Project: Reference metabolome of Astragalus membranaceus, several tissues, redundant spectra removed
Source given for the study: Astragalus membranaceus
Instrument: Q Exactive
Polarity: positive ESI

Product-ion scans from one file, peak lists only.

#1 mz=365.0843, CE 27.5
91.9330	1
94.9301	1
126.1382	1
208.9730	1
269.2769	1
332.9241	1
365.0837	100

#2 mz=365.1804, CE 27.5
79.0549	24
97.0652	27
107.0859	100
120.0811	52
121.1016	55
149.0960	96
167.1069	75
185.1175	32
203.0814	23
203.1283	43

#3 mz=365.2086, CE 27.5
57.0616	5
59.9873	5
79.0551	9
81.0700	8
107.0860	8
109.0648	8
135.0805	15
230.0469	7
365.2038	100

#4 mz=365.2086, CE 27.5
57.0708	5
78.8743	5
79.0547	7
80.0402	6
81.0705	10
175.9697	7
333.1197	6
365.2066	100

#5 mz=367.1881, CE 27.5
269.1068	10
275.2029	5
278.0915	4
287.1167	8
294.2748	5
296.0481	4
367.1851	100

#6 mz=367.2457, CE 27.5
81.0706	1
95.0863	1
119.0858	1
143.0851	1
145.1013	1
147.1163	1
224.8288	1
239.1791	1
349.2391	1
367.2453	100

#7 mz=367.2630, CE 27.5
93.0704	81
105.0704	75
107.0860	80
119.0859	100
121.1015	61
131.0857	67
133.1015	70
145.1013	89
157.1014	64
367.2611	69

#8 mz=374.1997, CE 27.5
56.9657	3
83.0858	2
101.0603	2
237.0791	2
248.7992	2
333.1731	45
347.2331	2
351.1844	100
369.1943	35
374.1987	4

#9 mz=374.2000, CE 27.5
101.0605	3
258.2401	2
300.2897	2
333.1722	34
351.1843	100
369.1949	46
374.1984	4

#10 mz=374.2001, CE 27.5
56.9656	6
146.9964	2
189.0051	2
315.1631	39
331.1587	2
333.1367	7
333.1732	100
351.1840	57
356.1897	4
369.1943	3

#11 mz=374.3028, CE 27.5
57.0707	1
67.0550	1
129.0913	18
140.9373	1
215.1805	1
333.2302	2
341.4107	1
374.3021	100

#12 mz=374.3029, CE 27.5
57.0707	5
91.0577	7
129.0912	73
194.8761	3
374.3003	100

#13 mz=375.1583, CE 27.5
76.0513	8
134.0667	14
160.0455	17
169.0580	9
177.0982	13
199.0677	35
217.0781	55
273.1043	76
315.1263	36
375.1585	100

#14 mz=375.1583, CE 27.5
76.0513	8
134.0667	14
160.0455	17
169.0580	9
177.0982	13
199.0677	35
217.0781	55
273.1043	76
315.1263	36
375.1585	100

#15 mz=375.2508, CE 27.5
95.0857	1
333.3197	1
375.2506	100

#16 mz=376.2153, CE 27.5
140.9844	9
169.0159	13
174.9898	15
183.0311	9
185.0104	8
189.0057	25
317.1784	38
335.1509	92
335.1895	100
353.1997	33

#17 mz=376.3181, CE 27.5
58.9398	1
121.0652	1
125.9758	1
220.8335	1
256.2616	1
274.8280	1
376.3188	100

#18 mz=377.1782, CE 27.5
215.1255	9
377.1783	100

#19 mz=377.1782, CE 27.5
215.1255	9
377.1783	100

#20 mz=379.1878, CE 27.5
81.0705	6
93.0708	4
95.0861	3
97.0291	4
104.0721	3
105.0701	3
107.0859	3
130.8720	3
287.8067	3
379.1857	100

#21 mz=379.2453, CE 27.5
71.0861	1
81.0707	1
95.0860	1
133.1016	1
239.8745	1
252.2308	1
379.2453	100

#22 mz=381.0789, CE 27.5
55.1148	1
56.2035	1
142.3074	1
147.7882	2
233.4726	2
258.5383	1
300.0946	2
381.0794	100

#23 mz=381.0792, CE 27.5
61.8314	1
63.6848	1
64.1525	2
74.5652	1
85.1255	1
85.5033	1
139.1927	1
153.0039	2
155.1434	1
381.0793	100

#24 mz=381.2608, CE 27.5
57.0706	1
79.0546	1
98.0606	1
151.9814	1
209.1142	1
212.1520	1
213.1249	1
255.2046	1
354.8864	1
381.2610	100

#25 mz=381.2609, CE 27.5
59.9924	1
162.1964	1
276.2108	1
378.8917	1
381.2612	100

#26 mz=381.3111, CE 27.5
81.0707	25
93.0703	18
95.0862	27
119.0859	18
121.1013	22
329.2469	23
346.2744	31
347.2578	19
364.2857	25
381.3142	100

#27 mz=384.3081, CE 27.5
295.2920	1
384.3085	100

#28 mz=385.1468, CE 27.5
66.9794	1
70.0659	1
95.9506	1
206.0812	1
385.1468	100

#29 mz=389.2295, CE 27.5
55.9701	1
58.0903	1
60.9750	1
81.0562	1
195.8233	1
389.2297	100

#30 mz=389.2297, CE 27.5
72.0935	1
76.9614	1
81.0709	1
235.1527	1
246.0734	1
348.1551	3
366.1665	7
389.2296	100

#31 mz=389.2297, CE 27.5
233.8337	1
389.2299	100

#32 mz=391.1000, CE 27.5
94.9302	5
197.0738	5
201.0950	8
219.1047	1
229.0565	2
391.1004	100

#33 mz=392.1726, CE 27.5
131.0003	17
145.0157	8
157.0155	15
170.9949	8
174.9898	19
189.0057	32
199.0268	19
295.0842	12
351.1451	36
369.1566	100

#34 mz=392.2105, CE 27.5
211.0634	8
213.0800	25
229.0744	93
231.0904	41
243.0902	21
247.0855	75
261.1012	8
333.1743	22
351.1838	54
369.1946	100

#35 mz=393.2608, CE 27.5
100.1126	4
115.0791	1
132.8445	1
253.1038	1
258.1881	1
393.2612	100

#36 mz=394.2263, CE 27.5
155.0104	11
157.0157	7
169.0158	18
174.9901	12
183.0316	8
189.0063	22
335.1515	100
335.1900	13
352.2144	31
353.1617	6

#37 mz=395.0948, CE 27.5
155.0188	6
173.0298	7
185.0297	2
201.0943	10
215.0402	2
219.1051	6
233.0504	10
275.0613	12
335.0796	2
395.0947	100

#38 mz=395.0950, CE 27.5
112.0510	31
244.0924	4
335.0994	1
395.0949	100

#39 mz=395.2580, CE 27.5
105.0704	17
119.0857	17
133.0648	29
135.0806	27
145.1012	20
177.0547	18
185.1328	17
203.1431	19
377.2484	33
395.2544	100

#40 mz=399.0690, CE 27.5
63.0498	6
85.9961	7
94.9303	8
97.0290	10
136.0626	12
276.8866	7
399.0691	100

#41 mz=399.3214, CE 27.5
67.0551	18
86.0607	18
98.0606	35
112.0761	16
137.0963	61
222.1488	39
228.1956	60
257.1859	100
381.2274	20
399.3271	77

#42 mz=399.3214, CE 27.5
67.0551	18
86.0607	18
98.0606	35
112.0761	16
137.0963	61
222.1488	39
228.1956	60
257.1859	100
381.2274	20
399.3271	77

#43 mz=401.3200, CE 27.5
81.0706	8
95.0861	11
107.0860	9
109.1017	8
119.0858	10
133.1012	9
145.1012	11
159.1167	9
171.1167	8
401.3202	100

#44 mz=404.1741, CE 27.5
98.9758	38
116.9860	23
134.9964	10
137.0598	28
226.1116	14
235.0275	50
244.1224	5
253.0382	77
271.0500	3
404.1746	100

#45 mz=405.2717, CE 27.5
67.0551	1
95.0865	1
133.1013	1
135.0762	1
145.1013	1
157.1008	1
209.1324	1
345.2589	1
388.2450	1
405.2725	100

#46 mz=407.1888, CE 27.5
69.0344	7
137.0598	5
187.0863	23
230.0924	33
245.1358	96
256.0719	12
273.0981	100
293.0906	5
321.1451	30
364.1506	20

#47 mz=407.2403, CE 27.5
82.9628	1
150.1248	1
279.1737	1
299.7921	1
368.8289	1
375.3318	1
407.2404	100

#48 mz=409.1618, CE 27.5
55.0713	1
69.0706	2
85.0290	2
86.0967	1
103.0396	2
114.0920	1
121.1018	1
127.0390	3
356.8485	1
409.1620	100

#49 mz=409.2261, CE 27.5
56.9656	6
67.0551	5
81.0705	7
98.9758	100
116.9862	84
134.9965	45
201.7778	4
271.0844	4
391.2144	77
409.2257	36

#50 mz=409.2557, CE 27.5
295.1497	1
409.2558	100

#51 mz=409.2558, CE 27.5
136.1652	1
282.1689	1
384.1844	1
409.2563	100

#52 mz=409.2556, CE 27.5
82.0190	1
165.0907	1
209.1711	1
409.2558	100

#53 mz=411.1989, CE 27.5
70.0657	1
86.0972	1
154.0504	1
163.0500	1
169.1332	1
185.0423	1
203.0528	1
302.0421	1
361.9414	1
411.1990	100

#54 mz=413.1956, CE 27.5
86.0971	2
226.0747	16
244.0855	100
262.0960	32
413.1956	54

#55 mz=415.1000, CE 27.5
60.9090	1
65.8965	1
165.0223	1
203.1653	1
322.7586	1
415.0994	100

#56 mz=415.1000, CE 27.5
70.0660	4
84.0814	7
86.0969	4
110.0715	5
127.1232	4
152.0565	7
165.8952	3
166.0730	3
291.2821	4
415.0992	100

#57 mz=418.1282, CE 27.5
292.0963	2
320.0918	100
418.1284	27

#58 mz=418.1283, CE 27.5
292.0963	2
320.0918	100
418.1281	29

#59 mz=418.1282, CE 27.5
292.0963	2
320.0918	100
418.1284	27

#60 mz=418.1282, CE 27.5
292.0959	2
320.0918	100
418.1285	28

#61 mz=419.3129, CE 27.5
54.9209	2
66.9873	2
71.6870	2
73.7167	2
81.7457	2
92.6948	2
92.7150	2
115.1759	2
120.4925	2
419.3140	100

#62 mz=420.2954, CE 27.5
60.0453	100
109.1014	3
125.0962	3
142.1224	3
160.1331	5
285.1685	5
322.1055	4
336.1219	2
402.2832	3
420.2937	50

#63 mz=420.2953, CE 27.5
60.0453	100
142.1229	3
160.1333	8
193.1230	2
196.1338	3
229.1436	3
285.1696	3
367.2463	2
402.2845	3
420.2948	61

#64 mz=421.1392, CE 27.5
56.0503	3
71.0499	4
290.0811	9
304.0591	8
318.0757	12
319.0839	49
334.1070	100
421.1388	68

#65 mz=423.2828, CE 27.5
81.0706	3
194.1153	100
250.1780	4
252.1569	81
270.1765	2
423.2822	3

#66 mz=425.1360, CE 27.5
58.8883	1
120.1143	1
176.0331	1
240.1669	1
418.4148	1
425.1360	100

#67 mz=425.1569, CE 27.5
69.0339	1
70.0661	1
71.0441	1
98.9756	1
100.8947	1
136.0763	1
142.1853	1
151.1483	1
263.2787	1
425.1570	100

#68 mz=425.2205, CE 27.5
56.9658	8
127.0063	15
145.0173	84
163.0278	100
181.0386	16
281.1435	5
333.1733	9
351.1853	5
365.2000	27
425.2223	80

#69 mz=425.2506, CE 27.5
63.0556	1
69.0343	1
95.0858	1
119.0860	1
171.1170	1
220.0758	1
225.8470	1
278.0811	1
380.3224	1
425.2506	100

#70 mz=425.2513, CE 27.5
67.0548	1
107.0866	1
114.0913	1
189.1637	1
282.8763	1
425.2506	100

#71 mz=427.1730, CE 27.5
70.0656	1
72.0287	1
109.9943	1
145.0291	1
164.8244	1
177.0551	6
179.0587	1
283.1227	1
311.9404	1
427.1730	100

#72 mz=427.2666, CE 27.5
166.0631	2
181.0858	7
190.0631	2
199.0753	4
205.0856	3
305.1177	1
321.1135	5
336.1349	3
367.1535	4
427.2667	100

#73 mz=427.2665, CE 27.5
95.0862	1
220.7609	1
369.7615	1
427.2671	100

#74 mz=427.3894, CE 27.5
72.0453	12
152.1432	8
170.1178	7
212.2373	49
224.1646	10
230.2478	75
240.2321	100
409.3790	85
410.3661	19
427.3928	55

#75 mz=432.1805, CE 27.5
320.0918	100
432.1808	48

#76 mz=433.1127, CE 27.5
271.0600	100
433.1121	4

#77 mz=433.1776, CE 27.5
91.0549	4
119.0858	100
154.1228	5
433.1754	4

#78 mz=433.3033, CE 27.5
95.0859	1
105.0705	1
109.1021	1
130.9680	1
174.8863	1
370.3513	1
433.3038	100

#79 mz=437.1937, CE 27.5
98.9761	4
116.9865	4
303.1207	5
318.2105	5
336.2211	49
354.2314	5
355.2175	2
378.2317	6
396.2426	24
437.1935	100

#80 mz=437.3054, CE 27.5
95.0860	58
109.1016	58
119.0857	57
121.1014	51
173.1327	93
175.1485	62
187.1481	100
215.1433	46
243.1379	73
261.1481	95

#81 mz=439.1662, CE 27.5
145.0344	26
155.0193	30
173.0295	34
185.0292	31
203.0389	22
245.0504	73
265.0577	24
265.9953	25
277.0893	100
291.0924	62

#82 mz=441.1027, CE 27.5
193.0497	100
441.1027	10

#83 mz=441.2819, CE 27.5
67.0552	1
81.0706	1
95.0498	1
95.0860	3
107.0859	1
109.1018	1
119.0858	1
121.1012	1
123.1173	1
441.2823	100

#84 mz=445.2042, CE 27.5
110.0711	1
284.9449	1
333.0788	1
373.0868	1
445.2043	100

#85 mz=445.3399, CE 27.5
89.0798	1
99.1221	1
127.0254	1
257.2701	1
445.3402	100

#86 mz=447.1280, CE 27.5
285.0756	100
447.1284	19

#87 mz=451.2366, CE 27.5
56.9658	4
81.0705	2
95.0860	2
128.0819	2
317.1786	100
335.1892	45
353.1986	3
358.2047	4
391.2153	26
451.2356	8

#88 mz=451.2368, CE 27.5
56.9656	3
317.1787	100
335.1892	46
358.2055	5
391.2155	29
451.2354	6

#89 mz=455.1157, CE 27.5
50.0375	1
54.0694	1
112.8961	2
164.9609	1
168.8820	1
216.7515	1
304.7363	1
455.1162	100

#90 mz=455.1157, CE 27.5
51.9741	1
52.9825	1
53.0150	1
112.8960	1
147.1210	1
268.9928	1
455.1161	100

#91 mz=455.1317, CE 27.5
56.9217	1
70.0660	2
79.0549	1
110.0717	1
275.1111	1
396.0459	1
455.1335	100

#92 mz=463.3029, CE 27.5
68.9255	1
123.0938	1
259.2828	1
301.0701	23
316.2272	1
388.2455	1
400.2242	1
400.2762	1
445.2936	14
463.3028	100

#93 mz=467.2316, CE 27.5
57.0708	8
71.0863	5
155.0106	11
313.2739	20
333.1735	39
351.1844	100
369.1950	35
407.2107	25
449.2675	5
467.2291	14

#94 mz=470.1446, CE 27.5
308.0918	100
470.1449	25

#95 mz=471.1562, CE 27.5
143.0192	15
155.0190	7
161.0296	39
173.0299	18
185.0297	13
203.0403	9
245.0509	8
277.0770	100
295.0871	25
471.1524	6

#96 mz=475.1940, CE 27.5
64.0823	1
85.9709	1
149.0231	5
150.0271	3
205.0862	2
345.0964	1
349.1537	3
418.0033	1
475.1940	100

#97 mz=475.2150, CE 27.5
69.0342	1
69.0707	1
70.0661	1
185.0428	5
313.1623	4
331.1716	4
390.2349	1
413.2142	7
415.1905	3
475.2154	100

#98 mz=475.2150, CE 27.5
69.0342	1
69.0707	1
70.0661	1
185.0428	5
313.1623	4
331.1716	4
390.2349	1
413.2142	7
415.1905	3
475.2154	100

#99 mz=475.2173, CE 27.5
85.0291	47
95.0496	50
109.0652	45
133.1013	85
147.1170	39
173.1324	43
191.1431	63
209.1537	100
227.1641	95
475.2147	55

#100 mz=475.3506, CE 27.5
196.0945	100
302.2466	2
475.3506	88

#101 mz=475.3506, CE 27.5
67.0550	3
81.0707	4
95.0861	3
196.0944	100
196.1698	56
213.1966	13
274.7354	3
302.2453	4
458.3993	4
475.3510	80

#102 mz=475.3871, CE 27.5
194.1152	100
196.1697	3

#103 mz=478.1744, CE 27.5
86.0607	5
103.0547	2
120.0810	100
131.0494	3
147.0443	4
149.0597	3
166.0863	50
245.1498	5

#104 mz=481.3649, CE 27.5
88.0133	4
95.0859	3
168.0947	4
245.7843	4
296.2864	4
321.2743	4
419.0996	4
481.3647	100

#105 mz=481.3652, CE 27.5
120.0617	1
191.1045	4
316.2490	1
438.7109	1
481.3658	100

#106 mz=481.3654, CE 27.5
64.0947	1
191.1040	2
205.2272	1
387.7533	1
481.3661	100

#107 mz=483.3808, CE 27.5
212.2373	5
230.2487	11
460.4326	4
465.4420	22
483.3812	100

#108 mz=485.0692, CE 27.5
59.9559	1
89.9745	1
97.9809	1
143.0187	1
204.8892	2
485.0689	100

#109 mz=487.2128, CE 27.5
168.9573	31
172.9520	14
186.9679	93
204.9786	47
228.9790	14
242.9946	17
319.1947	27
337.2051	50
473.1971	32
487.2141	100

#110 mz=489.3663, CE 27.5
210.1101	100
489.3660	98

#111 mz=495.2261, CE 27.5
56.9658	5
223.1010	5
241.1110	84
259.1216	100
267.0897	14
285.1009	44
303.1116	26
495.2263	85

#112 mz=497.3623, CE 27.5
81.0706	33
93.0704	29
95.0862	42
107.0860	33
109.1016	63
121.1015	30
184.0734	92
419.3315	46
479.3524	33
497.3603	100

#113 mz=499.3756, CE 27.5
81.0706	1
99.0443	1
184.1338	1
231.9374	1
254.1760	4
327.2886	1
454.1981	1
499.3751	100

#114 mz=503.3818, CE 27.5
196.0945	26
224.1257	65
503.3825	100

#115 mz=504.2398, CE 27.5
168.9572	28
172.9520	12
186.9680	100
204.9784	50
224.9836	11
228.9788	11
242.9939	19
449.1988	16
463.2133	63
481.2246	13

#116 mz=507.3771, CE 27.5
69.0706	1
86.0972	2
108.9465	1
120.0808	9
210.1103	43
292.8318	1
320.2556	21
388.3904	1
507.3766	100

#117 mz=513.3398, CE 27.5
79.0552	1
119.0858	1
351.2542	1
513.3401	100

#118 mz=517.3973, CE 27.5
190.9156	1
236.1376	9
238.1414	75
281.8242	1
517.3983	100
